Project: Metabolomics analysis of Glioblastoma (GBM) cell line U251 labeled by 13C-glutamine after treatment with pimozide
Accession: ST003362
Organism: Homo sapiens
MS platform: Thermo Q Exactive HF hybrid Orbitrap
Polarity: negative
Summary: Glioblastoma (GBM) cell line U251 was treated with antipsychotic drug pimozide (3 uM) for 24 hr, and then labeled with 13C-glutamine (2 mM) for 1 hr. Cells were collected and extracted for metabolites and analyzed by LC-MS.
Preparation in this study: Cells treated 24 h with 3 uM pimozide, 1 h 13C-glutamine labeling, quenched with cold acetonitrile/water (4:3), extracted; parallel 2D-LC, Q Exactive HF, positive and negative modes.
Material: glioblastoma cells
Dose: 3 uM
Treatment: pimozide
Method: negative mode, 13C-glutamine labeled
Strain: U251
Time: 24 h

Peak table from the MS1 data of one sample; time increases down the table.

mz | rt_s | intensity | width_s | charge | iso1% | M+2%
223.025 | 834 | 1.8e5 | 4 | 1 | 11 | -
455.124 | 836 | 2.1e5 | 3 | 1 | 22 | 8
251.059 | 840 | 2.4e5 | 10 | 1 | 12 | -
455.124 | 843 | 2.2e5 | 3 | 1 | 22 | 8
179.035 | 844 | 6.7e5 | 4 | 1 | 10 | -
403.165 | 847 | 2.8e5 | 3 | 1 | 20 | 6
487.305 | 848 | 2.0e5 | 3 | 1 | 32 | -
175.098 | 852 | 2.6e5 | 3 | - | - | -
245.103 | 853 | 2.0e5 | 3 | 1 | 12 | -
119.053 | 854 | 1.7e5 | 9 | - | - | -
173.082 | 858 | 1.1e6 | 3 | 1 | 8 | 1
127.076 | 858 | 3.1e5 | 5 | - | - | -
202.090 | 862 | 2.0e5 | 3 | 1 | 22 | 3
187.097 | 863 | 8.4e5 | 3 | - | - | -
145.087 | 866 | 3.2e5 | 4 | - | - | -
236.093 | 867 | 3.4e5 | 3 | 1 | 13 | -
190.928 | 868 | 2.8e5 | 197 | - | - | -
178.978 | 873 | 3.3e5 | 131 | - | - | -
207.066 | 876 | 5.1e5 | 3 | 1 | 12 | -
259.001 | 878 | 2.4e5 | 173 | - | - | -
461.178 | 880 | 1.7e5 | 2 | 2 | 46 | -
200.129 | 889 | 7.0e5 | 3 | - | - | -
182.010 | 889 | 1.1e6 | 6 | 1 | 7 | 1
229.108 | 891 | 1.8e5 | 4 | 1 | 12 | -
175.097 | 893 | 2.2e5 | 3 | 1 | 10 | -
261.134 | 893 | 2.1e5 | 3 | 1 | 13 | -
199.097 | 894 | 2.4e5 | 10 | 1 | 12 | -
573.271 | 896 | 1.4e6 | 3 | 1 | 30 | 9
189.113 | 905 | 1.7e5 | 4 | 1 | 10 | -
144.045 | 907 | 2.0e5 | 4 | - | - | -
134.865 | 910 | 1.4e6 | 39 | - | - | -
132.868 | 910 | 1.3e6 | 40 | - | - | -
136.863 | 910 | 4.7e5 | 39 | - | - | -
121.030 | 912 | 6.1e5 | 5 | 1 | 9 | -
257.103 | 912 | 2.0e5 | 3 | 1 | 13 | -
227.092 | 914 | 3.0e5 | 4 | 1 | 12 | -
237.077 | 917 | 6.2e5 | 6 | 1 | 13 | -
159.103 | 924 | 1.8e5 | 4 | 1 | 9 | -
255.087 | 927 | 3.1e5 | 4 | 1 | 14 | -
249.032 | 927 | 5.9e5 | 9 | - | - | -
269.103 | 931 | 2.4e5 | 3 | 1 | 15 | -
229.108 | 932 | 2.3e5 | 3 | 1 | 13 | -
171.103 | 935 | 3.5e5 | 6 | 1 | 10 | -
93.034 | 935 | 2.4e5 | 4 | 1 | 8 | -
256.155 | 937 | 6.6e5 | 3 | 1 | 14 | -
145.087 | 938 | 1.8e6 | 3 | 1 | 7 | -
227.092 | 938 | 1.0e6 | 3 | 1 | 12 | -
221.082 | 939 | 2.3e5 | 3 | 1 | 14 | -
209.095 | 940 | 1.9e5 | 6 | - | - | -
173.082 | 942 | 5.6e5 | 3 | 1 | 9 | -
185.082 | 942 | 6.1e5 | 3 | 1 | 10 | -
258.171 | 943 | 2.0e5 | 2 | 1 | 13 | -
138.020 | 943 | 3.9e5 | 19 | - | - | -
231.123 | 944 | 2.5e5 | 3 | 1 | 11 | -
166.014 | 946 | 1.0e6 | 3 | 1 | 9 | -
288.127 | 947 | 2.8e5 | 3 | 1 | 23 | -
213.055 | 947 | 2.7e5 | 3 | - | - | -
134.865 | 947 | 5.0e5 | 30 | - | - | -
132.868 | 948 | 4.9e5 | 30 | - | - | -
136.863 | 948 | 1.8e5 | 30 | - | - | -
173.118 | 950 | 2.0e5 | 3 | 1 | 11 | -
257.103 | 951 | 2.6e5 | 3 | - | - | -
187.097 | 952 | 2.4e5 | 7 | - | - | -
229.108 | 952 | 1.9e5 | 3 | 1 | 13 | -
276.991 | 956 | 3.5e5 | 59 | - | - | -
216.106 | 956 | 2.0e5 | 4 | - | - | -
275.150 | 958 | 1.9e5 | 2 | 1 | 14 | -
250.121 | 959 | 1.9e5 | 2 | 1 | 13 | 33
282.132 | 959 | 1.8e5 | 2 | 1 | 13 | -
243.123 | 962 | 2.1e5 | 3 | 1 | 14 | -
245.139 | 962 | 2.0e5 | 5 | 1 | 14 | -
291.007 | 964 | 4.3e5 | 67 | - | - | -
241.108 | 965 | 2.7e5 | 3 | - | - | -
329.190 | 966 | 3.2e5 | 4 | 1 | 19 | -
506.690 | 967 | 2.8e5 | 3 | 2 | 54 | -
258.171 | 967 | 2.3e5 | 2 | 1 | 15 | -
211.000 | 969 | 2.7e5 | 40 | 1 | 6 | -
159.103 | 975 | 7.1e5 | 3 | 1 | 9 | -
257.139 | 982 | 2.8e5 | 6 | 1 | 15 | -
201.113 | 983 | 1.7e6 | 3 | 1 | 11 | 1
239.092 | 987 | 2.6e5 | 4 | 1 | 14 | -
207.066 | 994 | 2.9e5 | 2 | 1 | 12 | -
308.998 | 995 | 5.2e5 | 47 | - | - | -
239.092 | 996 | 2.0e5 | 6 | - | - | -
296.148 | 998 | 2.0e5 | 2 | 1 | 14 | -
264.137 | 998 | 2.0e5 | 2 | 1 | 15 | 33
245.002 | 998 | 1.8e5 | 44 | - | - | -
323.013 | 998 | 3.2e5 | 66 | - | - | -
257.139 | 1001 | 3.6e5 | 3 | - | - | -
187.098 | 1002 | 3.9e5 | 2 | 1 | 11 | -
230.122 | 1004 | 2.0e5 | 6 | 1 | 20 | -
255.123 | 1005 | 1.9e5 | 3 | 1 | 14 | -
170.988 | 1005 | 2.0e5 | 31 | - | - | -
228.990 | 1006 | 8.0e5 | 30 | - | - | -
168.103 | 1007 | 2.9e5 | 3 | - | - | -
183.005 | 1007 | 4.3e5 | 7 | 1 | 7 | -
231.006 | 1008 | 3.5e5 | 29 | 1 | 6 | -
215.129 | 1008 | 1.9e5 | 7 | - | - | -
159.103 | 1011 | 7.2e5 | 3 | 1 | 9 | -
294.982 | 1011 | 1.9e5 | 29 | - | - | -
